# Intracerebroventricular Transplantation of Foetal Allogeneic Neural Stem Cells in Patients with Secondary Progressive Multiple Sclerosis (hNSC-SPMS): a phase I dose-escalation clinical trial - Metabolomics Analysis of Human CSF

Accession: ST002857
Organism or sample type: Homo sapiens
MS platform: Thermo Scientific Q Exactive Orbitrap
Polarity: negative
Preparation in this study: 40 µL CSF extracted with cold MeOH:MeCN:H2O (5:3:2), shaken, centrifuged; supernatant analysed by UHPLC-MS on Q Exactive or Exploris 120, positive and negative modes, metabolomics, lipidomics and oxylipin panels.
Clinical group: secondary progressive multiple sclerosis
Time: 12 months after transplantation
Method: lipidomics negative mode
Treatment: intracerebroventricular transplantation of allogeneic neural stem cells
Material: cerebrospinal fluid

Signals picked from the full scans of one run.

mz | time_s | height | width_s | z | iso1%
466.111 | 124 | 1.9e4 | 8 | - | -
344.039 | 124 | 1.6e4 | 3 | - | -
126.055 | 124 | 1.3e4 | 3 | - | -
509.119 | 124 | 1.1e4 | 4 | - | -
329.073 | 124 | 2.4e4 | 7 | - | -
247.170 | 124 | 1.7e4 | 5 | - | -
145.076 | 124 | 1.3e4 | 3 | - | -
179.118 | 124 | 1.0e4 | 7 | - | -
238.969 | 125 | 2.0e4 | 8 | - | -
478.253 | 125 | 1.9e4 | 5 | - | -
286.203 | 125 | 1.4e4 | 2 | - | -
321.211 | 125 | 9.3e3 | 3 | - | -
315.022 | 125 | 3.3e4 | 7 | - | -
219.113 | 125 | 3.0e4 | 48 | - | -
210.113 | 125 | 1.7e4 | 11 | - | -
285.065 | 125 | 1.1e4 | 4 | - | -
241.156 | 125 | 1.9e4 | 9 | - | -
233.129 | 125 | 1.8e4 | 8 | - | -
205.109 | 125 | 1.6e4 | 6 | - | -
701.333 | 125 | 1.4e4 | 4 | - | -
189.007 | 125 | 1.1e4 | 6 | - | -
263.140 | 125 | 1.1e4 | 3 | - | -
426.323 | 126 | 1.4e4 | 4 | - | -
267.172 | 126 | 2.0e4 | 42 | - | -
298.247 | 126 | 1.9e4 | 11 | - | -
223.108 | 126 | 1.6e4 | 9 | - | -
243.125 | 126 | 1.1e4 | 3 | - | -
335.190 | 127 | 1.9e4 | 4 | - | -
498.094 | 127 | 1.7e4 | 5 | - | -
525.060 | 127 | 1.4e4 | 5 | - | -
174.066 | 127 | 1.4e4 | 11 | - | -
185.092 | 127 | 1.4e4 | 6 | - | -
146.071 | 127 | 1.3e4 | 6 | - | -
511.007 | 127 | 1.3e4 | 2 | - | -
322.178 | 127 | 1.0e4 | 3 | - | -
259.119 | 127 | 3.0e4 | 3 | - | -
473.283 | 127 | 2.7e4 | 3 | - | -
125.071 | 127 | 1.7e4 | 14 | - | -
278.151 | 127 | 1.4e4 | 6 | - | -
272.151 | 127 | 1.3e4 | 4 | - | -
227.140 | 127 | 1.3e4 | 10 | - | -
229.109 | 127 | 1.3e4 | 6 | - | -
311.063 | 127 | 2.3e4 | 11 | - | -
269.013 | 127 | 1.5e4 | 4 | - | -
211.133 | 127 | 1.4e4 | 9 | - | -
133.040 | 127 | 1.2e4 | 6 | - | -
301.167 | 128 | 1.4e4 | 9 | - | -
267.135 | 128 | 1.8e4 | 8 | - | -
144.102 | 128 | 1.5e4 | 10 | - | -
217.109 | 128 | 1.4e4 | 9 | - | -
240.160 | 128 | 1.2e4 | 4 | - | -
249.136 | 128 | 1.2e4 | 4 | - | -
600.110 | 129 | 2.6e4 | 5 | - | -
293.180 | 129 | 4.6e4 | 6 | - | -
327.094 | 129 | 2.7e4 | 5 | - | -
573.091 | 129 | 1.6e4 | 4 | - | -
214.189 | 129 | 1.6e4 | 10 | - | -
478.253 | 129 | 1.4e4 | 3 | - | -
375.097 | 129 | 1.3e4 | 4 | - | -
219.007 | 129 | 1.3e4 | 7 | - | -
192.077 | 129 | 1.2e4 | 3 | - | -
192.102 | 129 | 1.2e4 | 7 | - | -
575.088 | 129 | 1.2e4 | 2 | - | -
252.161 | 129 | 1.2e4 | 6 | - | -
467.287 | 129 | 1.0e4 | 7 | - | -
580.362 | 130 | 1.9e4 | 4 | - | -
157.061 | 130 | 1.9e4 | 10 | - | -
227.108 | 130 | 1.4e4 | 8 | - | -
364.286 | 130 | 1.3e4 | 3 | - | -
135.047 | 130 | 2.5e4 | 4 | - | -
253.156 | 130 | 2.0e4 | 27 | - | -
525.041 | 130 | 1.9e4 | 8 | - | -
341.208 | 130 | 1.9e4 | 16 | - | -
567.297 | 130 | 1.6e4 | 7 | - | -
241.119 | 130 | 1.5e4 | 11 | - | -
390.312 | 130 | 1.4e4 | 5 | - | -
182.093 | 130 | 1.3e4 | 10 | - | -
226.119 | 130 | 1.2e4 | 5 | - | -
635.037 | 131 | 4.8e4 | 6 | 1 | 66
662.056 | 131 | 4.6e4 | 2 | 1 | 43
253.075 | 131 | 2.3e4 | 6 | - | -
199.108 | 131 | 1.7e4 | 8 | - | -
303.182 | 131 | 1.7e4 | 2 | - | -
329.021 | 131 | 1.7e4 | 9 | - | -
331.053 | 131 | 1.0e5 | 4 | - | -
439.069 | 131 | 6.0e4 | 3 | - | -
441.065 | 131 | 4.8e4 | 2 | - | -
375.181 | 131 | 1.8e4 | 9 | - | -
171.019 | 131 | 1.7e4 | 43 | - | -
178.087 | 131 | 1.5e4 | 4 | - | -
365.164 | 131 | 1.4e4 | 7 | - | -
305.216 | 132 | 2.8e4 | 4 | - | -
232.924 | 132 | 2.0e4 | 4 | - | -
488.108 | 132 | 1.9e4 | 7 | - | -
284.170 | 132 | 2.1e4 | 11 | - | -
213.025 | 132 | 1.9e4 | 2 | - | -
200.129 | 132 | 1.8e4 | 10 | - | -
223.121 | 133 | 1.1e5 | 4 | - | -
148.076 | 133 | 6.7e4 | 78 | - | -
280.982 | 133 | 4.6e4 | 3 | - | -
527.020 | 133 | 4.0e4 | 2 | - | -
554.347 | 133 | 3.9e4 | 3 | - | -
168.019 | 133 | 2.7e4 | 4 | - | -
133.040 | 133 | 1.7e4 | 4 | - | -
222.937 | 134 | 1.0e5 | 6 | - | -
463.095 | 134 | 8.3e4 | 10 | - | -
595.101 | 134 | 8.3e4 | 6 | 1 | 59
206.996 | 134 | 8.0e4 | 4 | - | -
243.060 | 134 | 6.4e4 | 3 | - | -
167.082 | 134 | 5.8e4 | 68 | - | -
377.021 | 134 | 5.2e4 | 3 | - | -
509.118 | 134 | 4.9e4 | 8 | - | -
526.091 | 134 | 4.6e4 | 8 | - | -
135.047 | 134 | 4.5e4 | 4 | - | -
224.140 | 134 | 4.3e4 | 54 | - | -
388.061 | 134 | 3.7e4 | 7 | - | -
188.129 | 134 | 3.4e4 | 23 | - | -
214.144 | 134 | 3.3e4 | 4 | - | -
500.073 | 134 | 3.2e4 | 6 | - | -
242.061 | 134 | 9.8e4 | 6 | - | -
433.030 | 134 | 7.5e4 | 9 | - | -
225.377 | 134 | 7.2e4 | 2 | - | -
242.038 | 134 | 7.2e4 | 3 | - | -
148.820 | 134 | 7.0e4 | 4 | - | -
261.042 | 134 | 7.0e4 | 5 | - | -
501.070 | 134 | 5.4e4 | 11 | - | -
347.011 | 134 | 5.3e4 | 4 | - | -
203.029 | 134 | 4.5e4 | 3 | - | -
226.144 | 134 | 4.0e4 | 30 | - | -
376.024 | 134 | 4.0e4 | 7 | - | -
531.046 | 134 | 3.6e4 | 5 | - | -
420.051 | 134 | 3.2e4 | 5 | - | -
261.135 | 134 | 2.5e4 | 6 | - | -
194.118 | 134 | 2.0e4 | 29 | - | -
126.904 | 134 | 1.7e4 | 28 | - | -
227.165 | 135 | 3.2e4 | 13 | - | -
168.002 | 135 | 2.1e4 | 5 | - | -
594.123 | 135 | 4.7e4 | 19 | - | -
286.166 | 135 | 4.2e4 | 51 | - | -
236.977 | 135 | 3.4e4 | 3 | - | -
361.081 | 135 | 2.7e4 | 6 | - | -
142.019 | 135 | 2.0e4 | 4 | - | -
202.029 | 136 | 6.1e4 | 15 | - | -
284.992 | 136 | 4.6e4 | 5 | - | -
333.228 | 136 | 4.2e4 | 5 | - | -
490.998 | 136 | 3.3e4 | 4 | - | -
302.006 | 136 | 4.7e4 | 11 | - | -
279.233 | 136 | 3.8e4 | 2 | - | -
168.102 | 136 | 3.8e4 | 8 | - | -
203.029 | 136 | 3.7e4 | 3 | - | -
255.135 | 136 | 3.7e4 | 19 | - | -
167.090 | 136 | 2.6e4 | 32 | - | -
595.122 | 137 | 2.7e4 | 3 | - | -
235.979 | 137 | 2.1e4 | 2 | - | -
213.185 | 137 | 1.1e5 | 41 | - | -
391.020 | 137 | 8.1e4 | 3 | - | -
214.144 | 137 | 2.7e4 | 3 | - | -
206.163 | 137 | 2.6e4 | 2 | - | -
493.069 | 137 | 6.9e4 | 4 | - | -
299.259 | 137 | 6.9e4 | 16 | - | -
135.047 | 137 | 4.2e4 | 2 | - | -
226.012 | 137 | 2.8e4 | 4 | - | -
508.086 | 138 | 1.1e5 | 5 | - | -
297.244 | 138 | 1.1e5 | 30 | - | -
247.031 | 138 | 8.8e4 | 8 | - | -
179.019 | 138 | 7.3e4 | 6 | - | -
433.103 | 138 | 7.3e4 | 3 | - | -
207.087 | 138 | 6.5e4 | 6 | - | -
228.160 | 138 | 6.4e4 | 60 | - | -
203.029 | 138 | 3.7e4 | 6 | - | -
151.987 | 138 | 3.7e4 | 12 | - | -
195.014 | 138 | 3.5e4 | 8 | - | -
228.124 | 138 | 3.4e4 | 8 | - | -
168.019 | 138 | 3.4e4 | 3 | - | -
225.061 | 138 | 1.0e5 | 9 | - | -
169.034 | 138 | 7.6e4 | 3 | - | -
377.039 | 138 | 6.1e4 | 9 | - | -
133.985 | 138 | 5.9e4 | 5 | - | -
271.013 | 138 | 5.4e4 | 9 | - | -
211.046 | 138 | 5.0e4 | 11 | - | -
213.149 | 138 | 4.9e4 | 8 | - | -
280.982 | 138 | 4.1e4 | 2 | - | -
213.025 | 138 | 3.3e4 | 4 | - | -
201.062 | 138 | 2.2e4 | 8 | - | -
432.305 | 139 | 7.0e4 | 7 | - | -
147.029 | 139 | 5.9e4 | 6 | - | -
434.320 | 139 | 5.6e4 | 11 | - | -
153.002 | 139 | 5.3e4 | 4 | - | -
655.068 | 139 | 4.8e4 | 7 | - | -
163.087 | 139 | 6.3e4 | 59 | - | -
508.031 | 139 | 6.0e4 | 6 | - | -
180.102 | 139 | 4.5e4 | 8 | - | -
464.096 | 139 | 4.0e4 | 4 | - | -
284.974 | 139 | 4.0e4 | 8 | - | -
507.048 | 139 | 3.7e4 | 12 | - | -
431.087 | 139 | 3.2e4 | 6 | - | -
141.066 | 139 | 2.7e4 | 9 | - | -
208.975 | 140 | 1.1e5 | 5 | - | -
507.139 | 140 | 7.5e4 | 5 | - | -
154.946 | 140 | 6.6e4 | 3 | - | -
488.109 | 140 | 5.8e4 | 6 | - | -
583.049 | 140 | 5.2e4 | 6 | - | -
390.266 | 140 | 4.9e4 | 4 | - | -
465.093 | 140 | 4.3e4 | 12 | - | -
455.070 | 140 | 4.3e4 | 6 | - | -
388.863 | 140 | 4.2e4 | 4 | - | -
227.986 | 140 | 4.1e4 | 5 | - | -
225.124 | 140 | 3.8e4 | 16 | - | -
583.028 | 140 | 3.1e4 | 6 | - | -
170.081 | 140 | 2.6e4 | 59 | - | -
359.048 | 141 | 1.1e5 | 4 | - | -
244.997 | 141 | 9.8e4 | 5 | - | -
479.109 | 141 | 8.7e4 | 6 | - | -
274.972 | 141 | 7.3e4 | 5 | - | -
266.963 | 141 | 7.1e4 | 4 | - | -
436.206 | 141 | 6.8e4 | 5 | - | -
287.045 | 141 | 6.1e4 | 6 | - | -
223.119 | 141 | 5.5e4 | 5 | - | -
685.116 | 141 | 4.9e4 | 4 | - | -
506.015 | 141 | 4.5e4 | 5 | - | -
242.221 | 141 | 3.8e4 | 17 | - | -
505.018 | 141 | 3.6e4 | 7 | - | -
302.023 | 141 | 3.6e4 | 4 | - | -
1357.249 | 141 | 3.2e4 | 4 | - | -
279.172 | 141 | 2.3e4 | 4 | - | -
453.037 | 141 | 1.1e5 | 3 | - | -
164.821 | 141 | 1.1e5 | 6 | - | -
232.924 | 141 | 1.1e5 | 5 | - | -
418.958 | 141 | 9.2e4 | 4 | - | -
731.066 | 141 | 7.5e4 | 4 | - | -
283.995 | 141 | 6.4e4 | 8 | - | -
345.033 | 141 | 5.8e4 | 6 | - | -
578.068 | 141 | 5.8e4 | 4 | - | -
493.124 | 141 | 5.6e4 | 7 | - | -
473.109 | 141 | 5.5e4 | 8 | - | -
491.090 | 141 | 4.8e4 | 4 | - | -
490.998 | 141 | 4.5e4 | 10 | - | -
821.117 | 141 | 3.9e4 | 3 | - | -
491.998 | 141 | 3.7e4 | 5 | - | -
407.266 | 141 | 3.0e4 | 5 | - | -
194.081 | 141 | 2.2e4 | 5 | - | -
165.263 | 142 | 8.8e4 | 6 | - | -
604.087 | 142 | 7.0e4 | 4 | - | -
565.018 | 142 | 6.9e4 | 8 | - | -
822.118 | 142 | 4.2e4 | 4 | - | -
303.003 | 142 | 3.5e4 | 11 | - | -
205.097 | 142 | 3.4e4 | 7 | - | -
397.245 | 142 | 4.5e4 | 3 | - | -
389.309 | 143 | 9.7e4 | 13 | - | -
212.104 | 143 | 3.0e4 | 2 | - | -
501.088 | 143 | 2.5e4 | 2 | - | -
371.120 | 143 | 7.6e4 | 3 | - | -
270.146 | 143 | 2.1e4 | 2 | - | -
135.047 | 145 | 8.5e4 | 3 | - | -
598.130 | 145 | 6.7e4 | 7 | - | -
224.671 | 146 | 1.1e5 | 7 | - | -
473.283 | 146 | 8.4e4 | 3 | - | -
317.072 | 146 | 8.3e4 | 7 | - | -
179.904 | 146 | 6.3e4 | 7 | - | -
509.027 | 146 | 5.0e4 | 10 | - | -
137.026 | 146 | 4.6e4 | 6 | - | -
173.024 | 146 | 4.5e4 | 3 | - | -
397.066 | 147 | 6.0e4 | 6 | - | -
224.675 | 147 | 5.3e4 | 4 | - | -
430.686 | 147 | 5.1e4 | 8 | - | -
573.090 | 147 | 3.8e4 | 7 | - | -
148.820 | 147 | 2.8e4 | 6 | - | -
683.092 | 147 | 1.1e5 | 5 | - | -
203.029 | 147 | 5.7e4 | 7 | - | -
600.110 | 147 | 4.3e4 | 8 | - | -
407.265 | 147 | 4.1e4 | 4 | - | -
554.346 | 148 | 8.6e4 | 6 | - | -
301.041 | 148 | 8.1e4 | 7 | - | -
512.007 | 148 | 6.3e4 | 6 | - | -
152.071 | 148 | 4.8e4 | 7 | - | -
604.056 | 148 | 4.3e4 | 12 | - | -
507.049 | 148 | 3.9e4 | 6 | - | -
463.095 | 148 | 8.8e4 | 6 | - | -
316.058 | 148 | 5.9e4 | 6 | - | -
506.051 | 149 | 6.6e4 | 8 | - | -
259.119 | 149 | 6.5e4 | 2 | - | -
303.003 | 149 | 8.5e4 | 4 | - | -
645.065 | 149 | 7.4e4 | 4 | - | -
212.129 | 149 | 7.2e4 | 12 | - | -
684.093 | 149 | 6.6e4 | 5 | - | -
355.000 | 149 | 5.0e4 | 7 | - | -
157.086 | 149 | 4.8e4 | 4 | - | -
640.033 | 149 | 3.8e4 | 4 | - | -
199.133 | 149 | 3.7e4 | 3 | - | -
527.020 | 150 | 8.1e4 | 7 | - | -
213.149 | 150 | 5.7e4 | 3 | - | -
528.020 | 150 | 4.8e4 | 3 | - | -
455.049 | 150 | 4.3e4 | 3 | - | -
126.904 | 150 | 2.8e4 | 4 | - | -
613.076 | 150 | 1.1e5 | 4 | - | -
525.041 | 150 | 8.4e4 | 8 | - | -
477.249 | 150 | 6.4e4 | 9 | - | -
615.073 | 150 | 5.6e4 | 2 | - | -
198.113 | 150 | 4.6e4 | 8 | - | -
677.108 | 151 | 9.7e4 | 2 | - | -
676.107 | 151 | 9.1e4 | 9 | - | -
202.987 | 151 | 6.4e4 | 10 | - | -
436.206 | 151 | 6.3e4 | 3 | - | -
167.044 | 152 | 1.0e5 | 8 | - | -
261.042 | 152 | 9.4e4 | 12 | - | -
152.005 | 152 | 5.4e4 | 9 | - | -
242.038 | 153 | 1.1e5 | 7 | - | -
271.013 | 153 | 1.1e5 | 13 | - | -
168.040 | 153 | 9.5e4 | 6 | - | -
166.046 | 153 | 8.0e4 | 8 | - | -
905.230 | 154 | 1.1e5 | 7 | - | -
358.993 | 154 | 9.8e4 | 7 | - | -
243.036 | 154 | 9.4e4 | 20 | - | -
448.119 | 154 | 7.1e4 | 6 | - | -
242.221 | 154 | 6.2e4 | 6 | - | -
192.980 | 154 | 6.0e4 | 12 | - | -
143.107 | 154 | 3.5e4 | 11 | - | -
653.087 | 155 | 9.6e4 | 13 | - | -
709.074 | 155 | 9.5e4 | 6 | - | -
985.206 | 155 | 8.7e4 | 8 | - | -
302.006 | 156 | 8.6e4 | 9 | - | -
525.248 | 156 | 7.6e4 | 21 | - | -
450.061 | 156 | 1.1e5 | 11 | - | -
230.140 | 156 | 1.1e5 | 92 | - | -
850.222 | 156 | 9.4e4 | 3 | - | -
159.948 | 156 | 4.0e4 | 4 | - | -
493.069 | 158 | 1.1e5 | 15 | - | -
849.220 | 158 | 9.5e4 | 6 | - | -
279.233 | 158 | 5.0e4 | 5 | - | -
477.249 | 159 | 1.0e5 | 6 | - | -
269.151 | 159 | 8.9e4 | 5 | - | -
393.278 | 159 | 8.1e4 | 5 | - | -
173.024 | 159 | 4.5e4 | 7 | - | -
613.076 | 159 | 1.0e5 | 8 | - | -
167.082 | 159 | 6.2e4 | 7 | - | -
1063.183 | 161 | 9.6e4 | 4 | - | -
141.066 | 161 | 3.4e4 | 5 | - | -
274.972 | 161 | 1.0e5 | 10 | - | -
822.165 | 161 | 8.9e4 | 3 | - | -
701.075 | 161 | 8.5e4 | 4 | - | -
317.055 | 161 | 7.9e4 | 5 | - | -
403.307 | 161 | 7.9e4 | 5 | - | -
159.975 | 161 | 7.0e4 | 34 | - | -
819.173 | 161 | 6.6e4 | 5 | - | -
130.040 | 161 | 4.1e4 | 5 | - | -
750.127 | 162 | 8.1e4 | 3 | - | -
656.124 | 162 | 8.1e4 | 3 | - | -
596.157 | 162 | 7.7e4 | 7 | - | -
157.086 | 162 | 4.2e4 | 5 | - | -
463.328 | 163 | 8.0e4 | 7 | - | -
163.087 | 163 | 6.6e4 | 12 | - | -
306.961 | 163 | 6.1e4 | 4 | - | -
169.097 | 163 | 5.4e4 | 15 | - | -
390.312 | 164 | 1.0e5 | 6 | - | -
333.138 | 164 | 8.7e4 | 13 | - | -
418.960 | 165 | 1.1e5 | 13 | - | -
167.044 | 165 | 1.0e5 | 5 | - | -
143.045 | 165 | 9.9e4 | 11 | - | -
312.498 | 165 | 9.6e4 | 8 | - | -
224.672 | 165 | 8.6e4 | 4 | - | -
212.129 | 165 | 7.0e4 | 9 | - | -
397.244 | 165 | 5.6e4 | 7 | - | -
803.106 | 166 | 1.1e5 | 11 | - | -
297.581 | 166 | 8.8e4 | 8 | - | -
236.992 | 166 | 8.2e4 | 13 | - | -
391.019 | 166 | 8.2e4 | 7 | - | -
164.818 | 166 | 7.5e4 | 8 | - | -
302.023 | 166 | 6.2e4 | 10 | - | -
585.099 | 167 | 1.1e5 | 6 | - | -
242.038 | 167 | 6.6e4 | 7 | - | -
313.657 | 168 | 9.5e4 | 8 | - | -
165.261 | 168 | 8.6e4 | 8 | - | -
149.198 | 168 | 5.3e4 | 6 | - | -
526.058 | 169 | 9.6e4 | 8 | - | -
613.542 | 169 | 9.5e4 | 13 | - | -
311.295 | 169 | 1.0e5 | 5 | - | -
750.146 | 170 | 8.5e4 | 3 | - | -
226.029 | 171 | 1.0e5 | 15 | - | -
146.965 | 172 | 1.0e5 | 47 | - | -
226.987 | 173 | 1.1e5 | 10 | - | -
525.111 | 173 | 1.1e5 | 14 | - | -
436.206 | 173 | 1.0e5 | 7 | - | -
461.383 | 173 | 1.0e5 | 6 | - | -
355.033 | 173 | 8.8e4 | 10 | - | -
223.145 | 173 | 6.6e4 | 42 | - | -
511.117 | 174 | 1.1e5 | 20 | - | -
579.180 | 174 | 1.1e5 | 8 | - | -
417.072 | 174 | 9.7e4 | 6 | - | -
1000.258 | 174 | 9.4e4 | 7 | - | -
209.129 | 174 | 7.2e4 | 18 | - | -
157.086 | 174 | 7.0e4 | 7 | - | -
795.146 | 174 | 6.5e4 | 9 | - | -
212.129 | 174 | 5.8e4 | 15 | - | -
316.058 | 174 | 1.0e5 | 21 | - | -
222.124 | 174 | 5.5e4 | 13 | - | -
415.092 | 176 | 1.0e5 | 8 | - | -
655.067 | 176 | 7.6e4 | 11 | - | -
786.054 | 176 | 7.0e4 | 3 | - | -
661.026 | 177 | 7.6e4 | 4 | - | -
152.005 | 177 | 4.7e4 | 14 | - | -
